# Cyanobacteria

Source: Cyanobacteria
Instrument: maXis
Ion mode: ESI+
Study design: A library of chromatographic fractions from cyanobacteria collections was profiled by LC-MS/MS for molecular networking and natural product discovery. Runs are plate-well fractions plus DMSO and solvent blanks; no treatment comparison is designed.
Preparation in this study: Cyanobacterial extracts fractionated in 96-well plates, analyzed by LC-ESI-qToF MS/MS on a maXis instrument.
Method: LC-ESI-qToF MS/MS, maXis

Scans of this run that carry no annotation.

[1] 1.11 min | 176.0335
- DOMINANT: 97.993	107.000	116.004	117.003	137.000	146.005
- INTERMEDIATE: 98.991	99.990	100.074	101.004	107.995	108.997	125.007	137.997	140.005	144.992	147.003	148.004

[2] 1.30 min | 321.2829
- DOMINANT: 162.973	180.981	240.986
- INTERMEDIATE: 113.099	163.980	164.969	166.963	175.958	209.971	219.182	223.124	241.989	242.980	255.993	258.989	260.018	283.260	319.000

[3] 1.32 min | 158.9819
- DOMINANT: 97.994	106.998	116.004	136.999	146.007
- INTERMEDIATE: 97.957	98.989	99.990	104.939	107.996	115.967	116.107	117.003	125.008	126.986	137.993	139.000	141.960

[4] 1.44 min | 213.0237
- DOMINANT: 97.995	106.999	137.000	146.006
- INTERMEDIATE: 107.998	116.004	125.985	134.977	135.051	138.000	138.993	147.002	153.064	159.057	176.006	177.005	178.946	194.990

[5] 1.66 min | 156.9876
- DOMINANT: 97.995	106.999	116.005	117.003	137.000	146.006
- INTERMEDIATE: 99.990	107.977	107.997	108.995	113.962	115.961	117.999	128.025	137.998	141.088	147.004	149.999

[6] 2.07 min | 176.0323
- DOMINANT: 97.994	106.999	107.997	116.004	137.000	146.006
- INTERMEDIATE: 98.990	100.073	101.003	117.003	125.010	134.951	137.995	139.005	140.009	147.004
- MINOR: 136.954	156.955

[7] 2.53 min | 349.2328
- DOMINANT: 161.064	162.989	163.971	194.930	214.998	221.086	224.067	233.105	248.974	261.097	273.025	273.147	286.111	288.929	295.350	326.911	347.211	347.258

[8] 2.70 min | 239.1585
- DOMINANT: 162.973	180.982
- INTERMEDIATE: 116.969	123.113	125.986	144.985	149.017	156.048	160.048	162.068	170.018	181.081	191.103	194.980	197.114	199.955	201.927	219.118

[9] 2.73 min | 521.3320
- DOMINANT: 69.056	154.983	163.063	187.114	204.042	235.097	268.086	295.149	322.036	395.174	409.137	419.482	424.018	445.048	466.760	489.710	501.160	503.303

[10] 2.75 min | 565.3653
- DOMINANT: 210.084	236.227	239.083	247.097	253.098	273.052	275.134	278.116	278.970	308.095	346.181	379.178	389.128	420.236	471.466	524.183	562.271	563.125

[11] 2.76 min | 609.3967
- DOMINANT: 136.090	143.122	240.133	268.080	285.062	291.196	293.067	364.171	396.139	417.353	443.182	494.836	556.219	569.827	587.655	591.357	592.354	607.336

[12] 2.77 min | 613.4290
- DOMINANT: 162.997	223.133	240.106	245.068	275.119	291.129	309.210	343.167	351.997	375.946	383.223	393.222	402.039	502.707	593.377	600.592	610.313	611.318

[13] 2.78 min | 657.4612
- DOMINANT: 653.337	654.337
- INTERMEDIATE: 204.133	247.072	265.146	301.107	328.139	329.168	347.097	358.723	410.232	445.708	480.497	567.958	615.717	637.380	648.896	655.346

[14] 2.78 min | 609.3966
- DOMINANT: 177.111	191.068	265.162	271.073	324.139	350.144	360.164	372.966	415.120	430.200	438.657	442.165	461.722	469.723	470.227	558.263	591.352	607.238

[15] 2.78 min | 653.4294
- DOMINANT: 133.084	183.126	195.108	211.103	324.043	372.074	386.116	405.093	411.152	484.988	504.275	511.185	522.345	565.707	611.837	625.837	635.378	639.315

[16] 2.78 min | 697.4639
- DOMINANT: 169.136	177.113	205.029	245.183	259.095	284.109	287.129	317.971	327.188	385.189	423.097	423.215	537.194	544.655	563.589	583.192	600.189	621.156

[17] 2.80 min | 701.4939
- DOMINANT: 697.363	698.357	699.371	699.880
- INTERMEDIATE: 171.870	207.098	220.064	229.082	346.993	447.108	468.245	529.212	539.336	595.210	631.245	634.294	687.974	699.268

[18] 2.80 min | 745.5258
- DOMINANT: 68.889	177.109	207.078	245.068	258.174	274.218	368.085	404.225	412.149	428.983	550.224	568.798	618.198	741.386	741.871	742.393	743.397	743.912

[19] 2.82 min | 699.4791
- DOMINANT: 175.080	216.018	289.159	293.101	393.068	418.101	475.142	503.305	634.348	638.284	696.190	696.367	696.892	697.154	697.306	697.357	697.881	697.935

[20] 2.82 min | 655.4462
- DOMINANT: 196.816	275.154	318.667	329.041	358.165	360.100	454.239	484.186	553.763	638.842	644.367	652.343	652.411	653.164	653.263	653.328	653.346	653.360

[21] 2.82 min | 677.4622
- DOMINANT: 207.138	210.118	219.073	244.072	249.116	343.126	390.173	395.176	451.672	492.276	510.204	527.698	528.210	553.547	601.436	673.229	674.317	675.349

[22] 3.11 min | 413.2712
- DOMINANT: 159.120	170.069	181.082	181.122	182.120	183.222	197.096	220.064	237.115	305.070	305.104	321.136	336.165	376.088	396.130	397.331	411.121	411.181

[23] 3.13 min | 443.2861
- DOMINANT: 164.071	169.001	182.122	205.023	205.089	207.096	267.116	280.058	316.086	345.119	357.164	381.189	398.233	417.015	425.232	440.684	441.183	441.223

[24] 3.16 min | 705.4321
- DOMINANT: 259.077	297.200	363.087	363.113	403.166	437.122	493.151	507.171	577.207	578.211	605.240	690.354
- INTERMEDIATE: 202.045	327.252	414.155	535.199	548.157	688.331

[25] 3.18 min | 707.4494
- DOMINANT: 201.121	269.139	315.123	363.087	375.173	407.196	437.111	493.152	494.152	577.210	605.236	606.239	608.226	705.335	705.392
- INTERMEDIATE: 139.075	285.102	704.935

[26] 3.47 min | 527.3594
- DOMINANT: 151.115	189.057	259.077	264.158	266.206	311.218	326.236	331.989	349.238	351.255	352.411	365.222	368.165	369.258	409.088	456.719	507.281	525.280

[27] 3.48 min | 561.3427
- DOMINANT: 163.114	172.151	189.131	258.144	259.121	261.153	294.059	301.082	304.032	338.175	363.206	378.210	388.170	398.038	481.199	541.296	559.309	559.375

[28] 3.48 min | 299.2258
- DOMINANT: 111.031	121.100	128.061	142.078	145.096	154.021	156.102	157.101	165.122	210.066	213.050	215.001	249.139	257.972	258.118	279.227	287.112	292.791

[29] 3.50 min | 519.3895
- DOMINANT: 150.063	168.014	187.111	209.006	239.966	254.020	259.130	269.183	269.203	306.145	324.655	325.229	339.280	343.245	347.159	369.124	424.722	509.264

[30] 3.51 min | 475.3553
- DOMINANT: 107.049	112.096	125.059	159.934	166.976	177.113	207.143	221.987	304.146	334.092	355.146	377.161	379.232	400.213	419.248	434.062	455.261	461.054

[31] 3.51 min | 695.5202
- DOMINANT: 135.047	176.042	196.012	202.124	225.120	253.142	261.216	272.128	279.232	353.270	354.172	375.162	438.710	514.328	515.313	522.671	542.779	693.337

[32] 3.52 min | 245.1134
- DOMINANT: 116.969	119.020	132.992	142.002	145.054	160.012	164.971	166.966	166.995	167.144	180.980	182.977	184.976	198.999	199.072	203.101	209.039	211.066

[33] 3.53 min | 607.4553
- DOMINANT: 154.995	158.992	175.022	185.021	275.124	281.107	285.132	291.170	293.050	307.155	325.161	381.192	419.122	484.995	535.234	561.260	562.264	605.320

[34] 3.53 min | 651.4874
- DOMINANT: 98.962	121.098	135.081	168.081	169.123	205.114	235.204	257.141	275.041	327.253	363.168	378.136	419.118	431.264	446.094	552.250	567.222	572.514

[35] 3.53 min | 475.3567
- DOMINANT: 95.042	142.998	203.104	231.089	231.125	234.090	254.084	258.963	267.243	285.189	292.154	321.083	391.467	401.049	419.140	442.214	466.767	473.266

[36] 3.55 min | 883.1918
- DOMINANT: 188.037	267.959	273.035	274.037	275.023	316.075	464.952	466.942	467.948	468.934	492.944	494.938	496.927	509.969	511.964	513.967	611.023	881.057

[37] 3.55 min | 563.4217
- DOMINANT: 152.081	183.042	210.066	212.064	229.121	247.178	248.133	285.136	318.304	334.106	349.153	353.264	384.174	419.223	456.140	485.105	560.316	561.275

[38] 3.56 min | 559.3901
- DOMINANT: 84.963	111.022	154.095	162.061	209.018	219.170	259.072	275.070	294.137	331.097	334.674	412.662	443.188	444.191	461.191	528.487	557.271	557.322

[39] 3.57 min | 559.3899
- DOMINANT: 157.047	183.031	185.041	186.044	245.060	275.075	285.139	295.142	301.085	318.100	331.097	346.122	401.174	416.194	443.186	444.191	541.290	557.320

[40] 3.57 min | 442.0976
- DOMINANT: 273.035	316.078
- INTERMEDIATE: 163.119	167.087	176.037	178.042	197.051	198.944	210.040	211.969	239.014	241.964	245.072	249.986	274.034	275.031	368.020	414.183

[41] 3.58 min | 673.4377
- DOMINANT: 401.197	447.149	511.286	512.286
- INTERMEDIATE: 73.068	163.111	165.130	204.115	245.071	250.191	305.150	415.152	431.173	496.067	565.153	597.741	627.843	671.363

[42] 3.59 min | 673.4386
- DOMINANT: 124.999	189.155	205.083	217.084	219.141	239.121	266.161	269.164	347.101	377.189	469.261	483.210	511.288	512.289	553.308	581.218	656.399	671.405

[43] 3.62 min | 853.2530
- DOMINANT: 100.075	287.050	330.092	420.993	422.991	450.988	466.015	468.012	565.082	567.082	851.131
- INTERMEDIATE: 288.054	424.991	448.991	470.012	524.039	566.081	568.085

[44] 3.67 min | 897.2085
- DOMINANT: 202.056	231.023	287.052	330.092	331.094	464.936	466.941	468.942	494.935	509.964	511.963	513.960	609.043	895.077
- INTERMEDIATE: 289.050	492.935	512.958	567.991

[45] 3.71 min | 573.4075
- DOMINANT: 185.040	201.039	217.081	318.087	331.098	359.152	434.162	443.188	471.227	472.225	483.220	553.298	571.310	571.858
- INTERMEDIATE: 171.032	332.114	361.158	373.144

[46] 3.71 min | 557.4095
- DOMINANT: 168.051	169.012	179.010	182.160	185.037	219.170	227.058	296.679	323.183	335.242	343.225	349.112	393.263	450.032	528.606	549.854	554.367	555.309

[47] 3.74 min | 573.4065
- DOMINANT: 275.071	331.099	332.103	402.180	443.190	471.218	472.224	571.310
- INTERMEDIATE: 176.072	373.170	378.671	435.141	462.216	552.362	555.312	570.331	571.260	571.857

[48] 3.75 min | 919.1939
- DOMINANT: 129.067	217.970	287.043	352.074	354.063	393.012	419.228	555.308	565.944	587.979	589.970	590.976	648.287	677.979	709.778	789.988	916.048	917.069

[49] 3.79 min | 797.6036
- DOMINANT: 81.974	93.068	208.106	223.106	231.101	233.159	332.185	333.216	423.224	466.939	468.523	528.094	533.109	543.312	623.358	655.318	700.956	791.923

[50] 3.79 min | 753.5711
- DOMINANT: 221.137	234.066	245.111	246.072	268.040	273.176	290.178	331.257	346.203	367.202	397.169	400.870	424.234	437.198	548.981	593.171	750.746	751.193

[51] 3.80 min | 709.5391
- DOMINANT: 146.029	187.168	189.089	212.046	229.093	235.203	295.155	303.258	315.162	341.141	360.953	437.191	450.036	451.033	471.206	499.058	707.330	707.387

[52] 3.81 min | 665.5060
- DOMINANT: 119.085	199.170	219.081	219.137	231.103	245.145	321.121	365.230	407.731	468.298	493.494	504.965	507.275	521.188	578.671	620.727	639.463	661.454

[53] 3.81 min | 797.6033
- DOMINANT: 138.025	225.161	227.124	269.070	270.014	288.140	313.123	320.163	332.090	435.277	437.193	452.229	519.105	573.327	616.223	628.710	719.266	760.191

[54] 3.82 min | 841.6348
- DOMINANT: 122.927	150.101	208.117	233.159	245.111	274.147	325.835	327.079	345.211	417.286	437.192	488.221	560.312	645.218	673.490	728.599	755.332	804.815

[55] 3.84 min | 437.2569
- DOMINANT: 124.090	157.058	175.046	189.084	212.957	225.167	251.126	268.131	278.142	292.950	312.089	315.102	330.088	368.187	410.275	433.030	435.116	435.207

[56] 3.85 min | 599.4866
- DOMINANT: 185.152	186.153
- INTERMEDIATE: 133.084	177.111	221.160	309.185	317.229	325.051	519.191
- MINOR: 194.127	198.040	295.175	373.179	416.254	464.204	519.492	560.303	597.346

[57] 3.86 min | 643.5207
- DOMINANT: 185.151
- INTERMEDIATE: 133.082	177.112	186.154	221.137	230.179	317.235	573.331
- MINOR: 265.160	309.192	577.357	598.305

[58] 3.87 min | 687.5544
- DOMINANT: 185.152
- INTERMEDIATE: 53.909	133.084	160.106	177.107	186.154	198.037	221.140	229.176	317.240	621.382	622.379	685.401
- MINOR: 189.963	291.211	467.309	643.429	667.318

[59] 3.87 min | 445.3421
- DOMINANT: 131.950	198.936	202.053	223.924	239.963	257.955	286.141	287.049	330.091	331.098
- INTERMEDIATE: 100.078	109.064	134.015	284.135	287.142	288.052	310.092	345.165

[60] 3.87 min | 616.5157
- DOMINANT: 185.152	599.396
- INTERMEDIATE: 133.083	151.076	152.112	167.976	171.080	186.155	205.987	228.100	233.068	267.184	315.159	341.188	396.186	445.543	491.834	600.396

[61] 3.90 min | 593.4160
- DOMINANT: 157.103	179.145	225.120	257.192	285.246	332.885	334.237	425.202	455.214	466.157	488.710	513.016	528.506	549.303	555.674	557.228	563.257	591.375

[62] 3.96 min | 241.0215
- DOMINANT: 162.972	180.983
- INTERMEDIATE: 111.119	135.088	153.027	161.135	163.144	175.982	184.058	186.980	187.059	192.081	197.948	207.023	215.097	229.078	238.972	239.153

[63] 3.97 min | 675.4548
- DOMINANT: 141.096	161.127	233.147	246.153	256.969	269.143	301.051	302.181	335.177	349.189	391.203	437.197	513.237	513.306	514.308	514.356	515.661	673.316

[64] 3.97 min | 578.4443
- DOMINANT: 131.096	198.940	207.100	213.166	229.060	240.970	251.975	332.109	341.075	347.196	396.147	402.198	433.105	444.199	445.193	452.230	502.166	575.335

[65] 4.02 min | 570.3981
- DOMINANT: 443.190	444.194
- INTERMEDIATE: 185.040	229.143	415.195	555.314
- MINOR: 281.135	355.277	445.206

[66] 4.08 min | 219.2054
- DOMINANT: 74.896	109.999	119.088	135.114	143.095	146.067	149.024	162.972	165.089	166.101	171.035	178.947	180.949	195.116	203.143	204.152	217.105
- INTERMEDIATE: 138.995

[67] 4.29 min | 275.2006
- DOMINANT: 96.101	133.064	139.135	140.142	145.110	161.065	170.014	172.118	176.114	181.125	187.152	195.108	212.865	217.122	244.047	259.066	263.735	273.177

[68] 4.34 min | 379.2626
- DOMINANT: 221.112	222.117	275.159
- INTERMEDIATE: 133.102	151.073	159.042	164.055	179.095	195.133	205.079	280.194	282.129	295.208	302.147	321.200	325.049	333.167	377.252

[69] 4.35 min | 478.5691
- DOMINANT: 198.938	200.936	217.964	238.944	391.004	393.005	422.995	424.994	466.937
- INTERMEDIATE: 189.961	231.979	239.965	269.019	289.987	316.995	349.015	422.003	476.280

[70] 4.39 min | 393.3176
- DOMINANT: 91.054	99.055	149.019	155.104	167.031	209.130	215.033	227.140	293.087	301.206	308.171	337.107	350.143	351.054	373.219	386.182	387.148	391.222

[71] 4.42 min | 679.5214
- DOMINANT: 153.096	227.195	237.115	256.102	293.231	305.168	329.142	409.281	471.172	495.819	508.246	521.167	561.884	582.841	601.333	652.311	677.390	678.013

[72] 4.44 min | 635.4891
- DOMINANT: 100.076	143.086	203.164	239.086	262.927	305.338	311.257	315.159	323.251	335.068	408.010	509.741	520.922	548.861	556.088	577.635	597.192	633.333

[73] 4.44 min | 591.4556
- DOMINANT: 124.119	154.981	171.119	203.076	221.978	239.970	241.084	259.037	367.017	375.032	380.909	388.944	419.225	433.935	487.801	492.950	557.792	588.862

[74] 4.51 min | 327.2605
- DOMINANT: 135.121	149.136	167.067	173.090	185.124	185.891	193.020	197.128	201.091	202.006	223.080	248.058	263.108	286.317	286.920	295.060	297.197	325.174
